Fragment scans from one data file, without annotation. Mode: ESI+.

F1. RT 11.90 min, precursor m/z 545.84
	201.01;32
	227.03;94
	303.20;19
	319.20;100
	345.22;73
	364.97;26
	366.03;22
	385.27;18
	401.22;41
	426.24;18
	427.21;58
	526.26;21
	527.28;55
	528.31;44

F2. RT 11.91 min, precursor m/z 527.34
	298.22;33
	302.97;15
	370.59;14
	376.93;18
	383.35;22
	399.00;24
	413.28;18
	484.31;31
	491.26;16
	500.97;15
	508.25;27
	509.21;100
	510.25;90
	511.14;18

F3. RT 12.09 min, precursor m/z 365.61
	155.93;13
	202.95;100
	203.98;7
	245.97;5
	251.16;11
	275.07;4
	305.02;8
	305.97;24
	319.19;22
	320.14;3
	346.03;4
	347.10;7
	348.06;9
	355.75;3

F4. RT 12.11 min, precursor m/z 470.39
	340.02;15
	341.07;18
	350.16;15
	354.20;12
	372.30;13
	425.15;19
	426.34;21
	427.18;32
	441.18;11
	451.23;100
	452.12;89
	453.13;54
	455.17;15
	460.82;25

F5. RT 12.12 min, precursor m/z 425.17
	163.14;12
	278.34;41
	293.41;18
	301.22;13
	328.22;16
	352.38;30
	353.41;17
	382.55;22
	396.37;21
	400.40;12
	406.29;100
	407.04;71
	408.38;66
	415.95;15

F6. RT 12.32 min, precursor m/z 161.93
	59.87;100
	83.97;8
	89.89;16
	101.88;33
	102.84;86
	114.89;20
	118.00;13
	129.96;42
	132.91;40
	134.94;23
	142.96;49
	143.92;47
	144.87;12
	152.51;9

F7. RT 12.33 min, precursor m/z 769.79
	454.20;11
	554.30;13
	568.37;76
	569.36;28
	650.32;82
	651.36;49
	652.37;19
	667.35;11
	668.31;39
	669.38;12
	733.41;17
	750.43;31
	751.40;100
	752.44;34

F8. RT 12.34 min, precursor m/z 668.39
	468.23;4
	485.60;2
	552.46;2
	568.32;100
	569.28;26
	606.40;2
	649.37;19
	650.30;50
	651.26;13

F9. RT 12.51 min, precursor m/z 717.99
	319.21;71
	320.22;49
	321.26;7
	397.24;42
	398.19;67
	399.25;11
	401.20;25
	402.24;31
	515.41;22
	516.41;65
	517.44;13
	597.36;17
	598.39;100
	599.38;16

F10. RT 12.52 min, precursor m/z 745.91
	319.23;68
	320.23;45
	401.23;33
	402.25;32
	403.25;4
	425.26;38
	426.26;61
	427.29;9
	543.47;22
	544.40;61
	545.42;10
	625.38;18
	626.37;100
	627.42;15

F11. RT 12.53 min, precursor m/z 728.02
	303.24;34
	319.18;73
	320.27;8
	385.22;42
	401.20;40
	409.24;79
	410.22;17
	527.35;56
	528.36;18
	543.55;9
	609.36;100
	610.36;24
	709.47;14
	710.41;10

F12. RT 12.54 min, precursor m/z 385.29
	168.12;3
	183.26;5
	185.00;31
	186.04;2
	201.02;42
	203.17;4
	267.10;100
	268.26;10
	282.98;3
	285.12;11
	367.17;11

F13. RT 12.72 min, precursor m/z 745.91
	319.20;70
	320.19;47
	401.15;32
	402.21;34
	403.23;6
	425.32;42
	426.28;70
	427.30;12
	543.47;18
	544.40;64
	545.41;10
	625.38;19
	626.36;100
	627.36;15

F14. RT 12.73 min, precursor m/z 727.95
	303.18;37
	319.20;62
	385.20;40
	401.23;38
	409.23;79
	526.36;14
	527.34;78
	543.52;9
	608.44;20
	609.36;100
	626.26;16
	708.28;21
	709.34;34
	710.29;12

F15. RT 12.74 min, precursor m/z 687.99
	201.13;36
	305.16;8
	319.23;100
	320.22;15
	369.22;83
	370.27;14
	383.30;8
	401.26;63
	402.22;10
	487.38;60
	488.44;12
	569.34;95
	570.35;20
	583.38;7

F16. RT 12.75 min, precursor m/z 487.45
	165.20;3
	182.86;4
	187.03;2
	201.02;40
	202.17;4
	287.32;50
	288.41;3
	301.41;6
	368.31;2
	369.23;100
	370.23;17
	382.98;3
	415.07;4
	469.69;3

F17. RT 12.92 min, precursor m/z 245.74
	119.98;27
	128.91;27
	148.03;12
	155.89;22
	170.91;12
	181.00;41
	184.94;22
	185.99;14
	199.96;53
	217.03;56
	218.14;13
	227.06;58
	228.03;100
	229.02;36

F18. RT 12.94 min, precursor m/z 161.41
	59.88;40
	89.92;25
	100.87;37
	102.95;18
	113.97;17
	114.82;38
	117.88;31
	130.01;77
	131.96;27
	132.88;59
	142.92;100
	143.91;65
	151.52;71
	152.31;21

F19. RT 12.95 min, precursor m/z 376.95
	229.87;100
	230.94;16
	245.08;8
	248.15;6
	249.03;6
	261.02;67
	261.96;13
	341.05;5
	358.03;28
	359.08;38
	360.01;11
	366.75;6
	367.51;12
	368.42;6

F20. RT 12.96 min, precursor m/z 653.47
	220.98;12
	239.02;25
	320.27;11
	436.40;7
	437.30;37
	439.29;23
	440.42;6
	452.42;9
	453.34;100
	454.37;8
	468.81;6
	553.42;10
	553.93;16
	635.65;7

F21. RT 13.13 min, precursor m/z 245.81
	119.89;31
	129.00;33
	155.95;32
	171.13;14
	180.98;94
	184.98;24
	199.97;73
	200.86;12
	217.04;63
	217.97;17
	227.03;74
	228.03;100
	229.05;35
	236.96;13

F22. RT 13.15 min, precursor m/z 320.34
	139.97;10
	190.98;10
	201.05;52
	203.98;40
	261.13;22
	273.99;10
	275.06;10
	295.06;13
	301.09;100
	302.07;46
	303.02;63
	304.12;10
	310.06;8
	311.90;10

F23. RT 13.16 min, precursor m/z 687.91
	200.99;38
	319.19;100
	320.24;11
	369.20;82
	370.32;14
	383.17;8
	401.27;55
	402.23;10
	487.36;63
	488.48;14
	569.30;85
	570.37;19
	583.30;10
	669.36;8

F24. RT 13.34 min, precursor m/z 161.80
	59.88;100
	83.90;8
	89.83;16
	101.96;21
	102.88;81
	114.97;16
	118.00;6
	129.96;38
	132.88;34
	134.98;10
	142.89;59
	143.90;55
	144.88;8
	151.59;11

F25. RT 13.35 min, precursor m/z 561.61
	201.00;58
	243.04;87
	244.04;4
	319.26;100
	320.26;9
	361.26;63
	362.20;5
	401.19;26
	443.21;83
	444.22;10
	525.29;4
	542.32;9
	543.22;10
	544.13;5

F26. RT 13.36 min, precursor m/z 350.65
	169.87;29
	229.96;17
	254.04;16
	259.94;18
	289.95;100
	290.88;11
	306.08;12
	315.10;8
	319.24;19
	321.23;11
	332.08;31
	333.09;49
	334.08;8
	340.13;8

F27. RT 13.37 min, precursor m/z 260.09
	121.25;8
	151.11;7
	156.10;12
	158.86;3
	188.02;25
	201.32;5
	229.13;15
	230.14;100
	232.66;9
	242.08;9
	242.82;17
	250.48;11
	251.18;21

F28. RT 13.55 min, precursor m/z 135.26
	85.98;13
	86.82;4
	87.90;11
	88.81;4
	90.93;7
	105.87;5
	106.86;10
	114.71;4
	115.91;6
	116.84;5
	118.87;100
	123.83;18
	125.38;10
	132.81;8

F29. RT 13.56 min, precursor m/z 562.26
	201.04;52
	202.00;7
	243.04;73
	243.98;12
	319.18;100
	320.26;14
	361.21;58
	362.18;11
	401.21;22
	443.20;80
	444.16;20
	543.29;11
	544.23;8
	545.17;4

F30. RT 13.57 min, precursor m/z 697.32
	550.03;9
	565.22;4
	567.08;5
	568.12;4
	595.36;5
	596.23;6
	609.30;8
	651.24;9
	652.23;100
	653.25;13
	654.34;6
	678.19;29
	679.25;31
	680.24;15

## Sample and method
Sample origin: Streptomyces coelicolor
Instrument: LTQ FT
Preparation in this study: nanoDESI-MS directly from colonies on agar; polar and non-polar extraction solvents; LTQ FT instrument.
Treatment: untreated control
Material: colony on agar
Time: day 2
Method: nanoDESI-MS polar
Project: Streptomyces coelicolor vs. bacterial signaling molecules
Repository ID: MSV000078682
